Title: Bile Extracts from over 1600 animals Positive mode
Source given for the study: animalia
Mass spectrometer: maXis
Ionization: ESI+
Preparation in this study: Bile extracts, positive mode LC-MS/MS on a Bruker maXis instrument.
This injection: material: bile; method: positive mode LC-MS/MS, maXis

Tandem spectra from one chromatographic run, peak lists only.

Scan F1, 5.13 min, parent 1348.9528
high (above 33% of base peak): 450.320. mid (8-33%): 414.299 / 415.302 / 432.310 / 433.313 / 451.323 / 899.635. low (below 8%): 452.326 / 900.640.

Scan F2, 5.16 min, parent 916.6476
high (above 33% of base peak): 414.299 / 472.302. mid (8-33%): 339.272 / 412.284 / 413.286 / 415.301 / 430.295 / 432.309 / 433.313 / 450.322. low (below 8%): 337.253 / 416.307 / 431.294 / 448.304 / 451.324 / 470.285 / 472.188 / 473.305.

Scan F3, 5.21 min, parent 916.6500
high (above 33% of base peak): 414.300. mid (8-33%): 339.268 / 412.283 / 415.301 / 432.309 / 450.319 / 472.303. low (below 8%): 413.286 / 416.303 / 430.296 / 433.314 / 451.324.

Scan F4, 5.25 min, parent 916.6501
high (above 33% of base peak): 412.281 / 414.301 / 415.301 / 472.304. mid (8-33%): 339.267 / 430.291 / 432.311 / 450.321. low (below 8%): 321.270 / 337.251 / 413.289 / 416.315 / 428.318 / 431.289 / 433.309 / 448.301 / 451.321 / 466.322 / 473.310 / 530.355.

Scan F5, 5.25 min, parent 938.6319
high (above 33% of base peak): 472.301 / 488.296 / 489.314. mid (8-33%): 414.279 / 473.305 / 486.320 / 487.314 / 490.309 / 494.284 / 506.273 / 530.344. low (below 8%): 414.314 / 415.312 / 454.274 / 471.303 / 472.208 / 473.237 / 474.291 / 487.277 / 489.166 / 491.336 / 506.235.

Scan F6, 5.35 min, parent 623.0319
high (above 33% of base peak): 477.994 / 540.008 / 623.031. mid (8-33%): 289.948 / 331.952 / 393.967 / 413.974 / 415.973 / 455.991 / 475.993 / 541.011 / 558.021. low (below 8%): 267.945 / 269.938 / 290.928 / 291.935 / 351.960 / 353.958 / 395.964 / 416.965 / 457.989 / 478.991.

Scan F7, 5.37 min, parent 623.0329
high (above 33% of base peak): 477.989 / 540.006 / 558.016 / 623.032. mid (8-33%): 289.940 / 331.955 / 351.957 / 393.971 / 413.976 / 415.973 / 455.987 / 475.994 / 541.009. low (below 8%): 287.954 / 291.937 / 333.947 / 353.955 / 371.971 / 395.969 / 457.988 / 478.985 / 559.020.

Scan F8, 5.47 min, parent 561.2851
high (above 33% of base peak): 142.938 / 561.281. mid (8-33%): 441.328. low (below 8%): 107.087 / 141.019 / 144.931 / 160.950 / 255.214 / 256.207 / 365.328 / 418.995 / 441.249 / 455.331 / 459.341 / 461.290 / 462.278 / 463.300 / 488.273 / 540.254 / 558.292 / 559.235 / 559.313.

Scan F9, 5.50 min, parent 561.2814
high (above 33% of base peak): 142.938 / 561.282. mid (8-33%): 441.337 / 461.285. low (below 8%): 109.078 / 142.885 / 173.099 / 213.149 / 255.214 / 256.855 / 261.144 / 365.322 / 366.317 / 442.334 / 455.296 / 459.331 / 461.222 / 462.302 / 524.331 / 525.330 / 559.124 / 559.262.

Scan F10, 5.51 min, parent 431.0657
high (above 33% of base peak): 344.975. mid (8-33%): 326.963 / 345.976 / 346.975. low (below 8%): 133.098 / 149.050 / 161.135 / 167.050 / 211.150 / 213.160 / 215.182 / 243.179 / 255.214 / 273.212 / 321.264 / 327.965 / 339.252 / 359.030 / 362.990 / 364.983 / 367.989 / 416.037.

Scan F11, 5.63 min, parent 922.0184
high (above 33% of base peak): 922.017. low (below 8%): 317.020 / 330.870 / 445.293 / 446.283 / 464.211 / 464.263 / 465.282 / 472.293 / 494.293 / 497.238 / 497.297 / 499.221 / 499.306 / 501.057 / 502.263 / 503.085 / 503.167 / 503.241 / 505.253 / 790.006.

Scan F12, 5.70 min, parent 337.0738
high (above 33% of base peak): 225.044 / 226.048 / 227.045 / 228.031 / 299.055. mid (8-33%): 109.103 / 185.025 / 208.041 / 241.017 / 242.029 / 243.004 / 244.981 / 246.006 / 263.021 / 265.022 / 300.993 / 301.062 / 301.976 / 302.034 / 302.967 / 303.971 / 317.039.

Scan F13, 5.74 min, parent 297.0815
high (above 33% of base peak): 267.000 / 283.032. mid (8-33%): 225.045 / 265.019 / 268.000 / 281.049 / 284.030 / 285.022. low (below 8%): 207.033 / 226.040 / 227.022 / 229.004 / 247.012 / 248.989 / 268.998 / 282.050.

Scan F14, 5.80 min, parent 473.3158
high (above 33% of base peak): 473.316. mid (8-33%): 167.112 / 201.113 / 209.136 / 228.057 / 229.156 / 254.196 / 303.951 / 397.228 / 398.271 / 411.319 / 429.340 / 455.282 / 455.311 / 456.318 / 471.305.

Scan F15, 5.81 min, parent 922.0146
high (above 33% of base peak): 922.015. low (below 8%): 229.043 / 251.161 / 268.202 / 376.181 / 472.309 / 501.246 / 521.264 / 627.386 / 789.936 / 789.979.

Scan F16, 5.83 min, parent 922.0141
high (above 33% of base peak): 922.014. low (below 8%): 187.108 / 471.118 / 472.308 / 473.298 / 560.267 / 653.336 / 677.982 / 686.983 / 789.955 / 790.019.

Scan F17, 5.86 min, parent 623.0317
high (above 33% of base peak): 477.991 / 540.006 / 558.018 / 623.032. mid (8-33%): 331.956 / 351.962 / 393.969 / 413.977 / 415.972 / 455.987 / 475.995 / 541.006. low (below 8%): 142.939 / 289.939 / 290.930 / 291.940 / 333.948 / 373.971 / 395.967 / 457.986 / 478.984 / 494.019.

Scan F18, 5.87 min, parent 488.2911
high (above 33% of base peak): 241.131 / 278.155 / 413.269 / 414.267 / 470.297 / 471.319.

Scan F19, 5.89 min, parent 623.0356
high (above 33% of base peak): 540.005 / 623.031. mid (8-33%): 331.952 / 393.971 / 413.977 / 415.971 / 455.986 / 475.990 / 477.989 / 541.014 / 558.017. low (below 8%): 247.936 / 289.931 / 290.924 / 291.938 / 329.955 / 349.960 / 351.963 / 353.950 / 373.966 / 395.970 / 457.982.

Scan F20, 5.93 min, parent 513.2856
high (above 33% of base peak): 255.210 / 273.219. mid (8-33%): 147.115 / 161.129 / 256.214 / 273.182 / 274.226. low (below 8%): 117.074 / 133.106 / 145.103 / 147.089 / 159.119 / 161.101 / 163.113 / 173.135 / 257.206 / 274.191 / 319.238 / 415.285 / 462.265 / 510.290 / 511.294.

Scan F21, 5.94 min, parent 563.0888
high (above 33% of base peak): 563.093. low (below 8%): 167.044 / 313.929 / 340.956 / 377.125 / 407.114 / 421.000 / 421.996 / 447.188 / 481.341 / 494.284 / 496.295 / 504.249 / 560.269 / 561.263.

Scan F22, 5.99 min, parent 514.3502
high (above 33% of base peak): 514.345. mid (8-33%): 161.137 / 209.132 / 255.204 / 273.222 / 337.241 / 454.286 / 462.270 / 472.278. low (below 8%): 124.992 / 159.122 / 177.126 / 199.147 / 202.101 / 216.070 / 320.191 / 338.237 / 397.259 / 411.087 / 463.291 / 473.205 / 473.300.

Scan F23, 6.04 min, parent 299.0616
high (above 33% of base peak): 266.997 / 283.031 / 299.060. mid (8-33%): 225.045 / 248.984 / 265.018 / 268.000 / 268.993 / 284.028 / 285.021 / 286.030. low (below 8%): 148.130 / 184.076 / 210.986 / 226.044 / 227.018 / 228.023 / 247.021 / 249.971 / 264.974 / 281.050 / 282.054.

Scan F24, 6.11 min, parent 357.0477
high (above 33% of base peak): 342.999. mid (8-33%): 268.980 / 285.003 / 324.985 / 325.983 / 341.018 / 343.998 / 344.989. low (below 8%): 252.919 / 253.283 / 268.002 / 270.982 / 286.997 / 303.018 / 342.894.

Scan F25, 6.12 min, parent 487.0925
high (above 33% of base peak): 487.091. mid (8-33%): 413.268. low (below 8%): 243.191 / 250.030 / 301.047 / 337.239 / 359.001 / 445.263 / 470.258 / 485.057.

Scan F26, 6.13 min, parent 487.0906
high (above 33% of base peak): 487.087. mid (8-33%): 445.268 / 470.289 / 471.273 / 485.117. low (below 8%): 147.082 / 189.126 / 225.044 / 231.061 / 413.262 / 420.984 / 446.242.

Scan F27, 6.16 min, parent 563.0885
high (above 33% of base peak): 563.094. mid (8-33%): 142.934. low (below 8%): 135.004 / 160.952 / 168.067 / 174.023 / 388.317 / 421.001 / 421.993 / 494.278 / 504.264 / 560.195 / 560.264.

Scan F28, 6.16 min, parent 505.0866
high (above 33% of base peak): 167.054 / 184.073 / 418.994 / 419.998. mid (8-33%): 104.108 / 149.046 / 225.045 / 344.972 / 400.984 / 401.993 / 402.965 / 420.995. low (below 8%): 147.064 / 167.017 / 168.056 / 169.035 / 386.960 / 403.956 / 404.941 / 420.924 / 421.998 / 466.277.

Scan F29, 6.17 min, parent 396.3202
high (above 33% of base peak): 254.284 / 396.321. mid (8-33%): 255.292. low (below 8%): 115.050 / 253.268 / 350.309 / 368.303 / 368.333 / 376.333.

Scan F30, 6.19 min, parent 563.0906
high (above 33% of base peak): 563.091. mid (8-33%): 142.937. low (below 8%): 135.005 / 169.104 / 267.947 / 283.246 / 390.188 / 494.282 / 522.200 / 526.245 / 560.256 / 561.265.

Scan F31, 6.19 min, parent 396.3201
high (above 33% of base peak): 254.284 / 396.316. mid (8-33%): 255.290. low (below 8%): 116.981 / 125.026 / 131.095 / 143.086 / 153.085 / 167.021 / 257.041 / 279.281 / 305.134 / 336.004 / 350.320 / 351.295 / 351.325 / 376.339 / 377.326.

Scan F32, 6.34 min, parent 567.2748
high (above 33% of base peak): 142.939 / 567.270. low (below 8%): 109.102 / 136.126 / 144.936 / 167.054 / 201.162 / 215.177 / 231.144 / 291.171 / 478.953 / 534.968 / 564.117.

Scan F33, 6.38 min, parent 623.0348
high (above 33% of base peak): 477.987 / 540.006 / 558.019 / 623.031. mid (8-33%): 331.952 / 351.959 / 393.972 / 413.974 / 415.975 / 455.987 / 457.979 / 475.991 / 478.985 / 541.009. low (below 8%): 269.941 / 287.954 / 289.946 / 291.934 / 311.954 / 329.961 / 395.961 / 559.030.

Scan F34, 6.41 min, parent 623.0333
high (above 33% of base peak): 477.990 / 540.006 / 558.011 / 623.033. mid (8-33%): 290.929 / 331.952 / 351.959 / 353.956 / 393.970 / 413.980 / 415.972 / 455.984 / 475.998 / 541.008. low (below 8%): 125.993 / 269.938 / 289.942 / 349.970 / 391.974 / 457.979 / 478.986 / 559.020.

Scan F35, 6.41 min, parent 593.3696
high (above 33% of base peak): 255.210. mid (8-33%): 133.103 / 147.115 / 159.119 / 256.214 / 273.224. low (below 8%): 145.104 / 146.105 / 149.129 / 159.025 / 161.128 / 173.124 / 185.138 / 255.142 / 256.162 / 257.219 / 274.223 / 449.251.

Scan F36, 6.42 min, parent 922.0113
high (above 33% of base peak): 922.015. mid (8-33%): 301.141. low (below 8%): 301.212 / 302.148 / 337.896 / 381.314 / 677.994 / 754.969 / 789.989.

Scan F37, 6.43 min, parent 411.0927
high (above 33% of base peak): 411.091. low (below 8%): 169.056 / 171.031 / 211.005 / 223.038 / 224.029 / 224.065 / 224.998 / 225.049 / 226.019 / 226.043 / 227.039 / 228.046 / 236.000 / 236.040 / 241.011 / 285.013 / 301.035 / 316.014 / 355.123 / 358.975 / 408.289.

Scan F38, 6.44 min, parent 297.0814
high (above 33% of base peak): 267.000 / 283.029. mid (8-33%): 225.045 / 226.040 / 248.994 / 265.018 / 267.995 / 268.995 / 281.045 / 284.030 / 285.027. low (below 8%): 227.025 / 228.995 / 248.968 / 266.023 / 266.957 / 282.049.

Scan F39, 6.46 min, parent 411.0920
high (above 33% of base peak): 411.091. low (below 8%): 167.065 / 168.047 / 178.145 / 206.969 / 209.035 / 222.956 / 223.061 / 225.044 / 226.046 / 227.040 / 228.044 / 229.042 / 251.119 / 269.219 / 301.053 / 302.061 / 371.164 / 380.277.

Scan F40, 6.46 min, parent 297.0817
high (above 33% of base peak): 267.000 / 283.031. mid (8-33%): 225.040 / 265.020 / 281.054 / 284.030 / 285.020. low (below 8%): 207.028 / 226.049 / 227.027 / 247.007 / 248.988 / 268.002 / 268.990 / 284.970.

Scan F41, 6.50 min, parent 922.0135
high (above 33% of base peak): 922.013. mid (8-33%): 301.145. low (below 8%): 132.964 / 158.946 / 301.073 / 301.117 / 411.086 / 429.329 / 471.037 / 472.066 / 473.042 / 477.114 / 677.963.

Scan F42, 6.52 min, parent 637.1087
high (above 33% of base peak): 637.107. mid (8-33%): 142.935 / 331.220. low (below 8%): 135.088 / 144.936 / 149.049 / 151.043 / 162.021 / 165.080 / 167.054 / 211.073 / 239.095 / 302.074 / 342.901 / 359.031 / 460.979 / 511.173 / 523.107 / 534.972 / 545.077 / 546.065 / 559.270.

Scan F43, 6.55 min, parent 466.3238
high (above 33% of base peak): 294.310 / 312.325. mid (8-33%): 189.171 / 209.127 / 211.141 / 213.167 / 227.183 / 295.321 / 319.237 / 337.245 / 412.290. low (below 8%): 155.017 / 196.118 / 199.150 / 210.119 / 211.112 / 227.121 / 313.335 / 320.241 / 413.287 / 463.312 / 464.308.

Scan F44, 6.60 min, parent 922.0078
high (above 33% of base peak): 922.015. mid (8-33%): 301.137. low (below 8%): 301.093 / 302.145.

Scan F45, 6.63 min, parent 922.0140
high (above 33% of base peak): 922.016. mid (8-33%): 301.142. low (below 8%): 227.200 / 301.080 / 302.155 / 319.148 / 361.931.

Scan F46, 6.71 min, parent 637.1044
high (above 33% of base peak): 637.113. low (below 8%): 134.999 / 226.951 / 309.201 / 310.217 / 351.156 / 536.961 / 627.976.

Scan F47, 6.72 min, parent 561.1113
high (above 33% of base peak): 561.103. low (below 8%): 168.058 / 215.183 / 227.026 / 240.958 / 301.154 / 309.172 / 369.345 / 457.987 / 501.245 / 559.142.

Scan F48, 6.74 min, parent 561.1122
high (above 33% of base peak): 561.113. mid (8-33%): 501.302 / 559.152. low (below 8%): 195.004 / 225.051 / 288.919 / 501.267.

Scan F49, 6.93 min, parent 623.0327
high (above 33% of base peak): 477.988 / 540.008 / 623.033. mid (8-33%): 331.951 / 351.958 / 393.971 / 413.984 / 415.973 / 455.985 / 475.993 / 541.009 / 558.016. low (below 8%): 125.991 / 269.939 / 289.946 / 290.931 / 309.948 / 329.957 / 395.973 / 457.975 / 478.984 / 621.072.

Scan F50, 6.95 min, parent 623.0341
high (above 33% of base peak): 540.007 / 558.020 / 623.032. mid (8-33%): 289.947 / 331.953 / 393.969 / 413.976 / 415.976 / 455.985 / 475.994 / 477.988 / 541.005. low (below 8%): 125.997 / 204.976 / 292.922 / 311.944 / 333.949 / 351.966 / 353.957 / 395.965 / 457.983 / 621.073.

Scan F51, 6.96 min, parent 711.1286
high (above 33% of base peak): 711.130. low (below 8%): 141.051 / 149.034 / 167.055 / 223.070 / 239.098 / 243.147 / 323.161 / 323.193 / 354.962 / 357.237 / 381.218 / 383.245 / 608.974.

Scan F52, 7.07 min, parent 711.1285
high (above 33% of base peak): 711.127. mid (8-33%): 167.062. low (below 8%): 135.004 / 191.072 / 193.072 / 347.985 / 379.230 / 383.259 / 674.938.

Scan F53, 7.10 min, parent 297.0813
high (above 33% of base peak): 225.044 / 267.000 / 283.030. mid (8-33%): 227.033 / 265.022 / 268.005 / 281.055 / 284.031 / 285.020. low (below 8%): 95.088 / 109.102 / 119.089 / 161.132 / 223.028 / 226.043 / 245.220 / 248.984 / 266.016 / 268.998 / 282.057 / 283.988 / 286.005.

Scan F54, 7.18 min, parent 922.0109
high (above 33% of base peak): 922.016. low (below 8%): 184.062 / 226.948 / 349.211 / 374.863 / 644.037 / 840.689.

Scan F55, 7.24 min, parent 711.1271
high (above 33% of base peak): 711.129. low (below 8%): 149.047 / 167.045 / 184.054 / 223.046 / 224.060 / 224.885 / 239.098 / 299.061 / 325.178 / 325.215 / 326.182 / 349.130 / 349.203 / 350.211 / 397.029 / 411.035 / 411.113 / 416.041 / 437.189 / 475.007 / 621.097.

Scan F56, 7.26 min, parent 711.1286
high (above 33% of base peak): 711.131. low (below 8%): 135.013 / 167.059 / 169.099 / 239.096 / 241.102 / 299.052 / 349.203 / 350.154 / 385.264 / 415.023 / 419.989 / 430.183 / 475.002 / 535.985 / 608.952 / 610.970 / 643.995 / 693.136.

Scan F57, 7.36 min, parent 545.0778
high (above 33% of base peak): 545.079. low (below 8%): 166.996 / 167.053 / 184.063 / 255.017 / 273.142 / 383.002 / 400.979 / 418.997 / 419.988 / 420.995 / 422.000 / 485.114.

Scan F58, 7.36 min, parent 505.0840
high (above 33% of base peak): 167.055 / 418.992 / 419.994. mid (8-33%): 149.045 / 400.984 / 401.980 / 402.964 / 420.992. low (below 8%): 147.065 / 168.058 / 225.042 / 344.972 / 384.953 / 403.970 / 404.966 / 421.996.

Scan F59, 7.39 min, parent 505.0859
high (above 33% of base peak): 167.056 / 418.993 / 419.991 / 420.990. mid (8-33%): 149.045 / 168.056 / 400.986 / 401.984 / 402.962. low (below 8%): 150.046 / 169.053 / 225.046 / 299.064 / 344.980 / 403.953 / 404.953 / 405.953 / 420.907 / 421.988.

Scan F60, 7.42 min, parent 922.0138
high (above 33% of base peak): 922.016. mid (8-33%): 226.955 / 485.110. low (below 8%): 158.973 / 200.968 / 215.052 / 248.882 / 466.815 / 479.255 / 789.968.
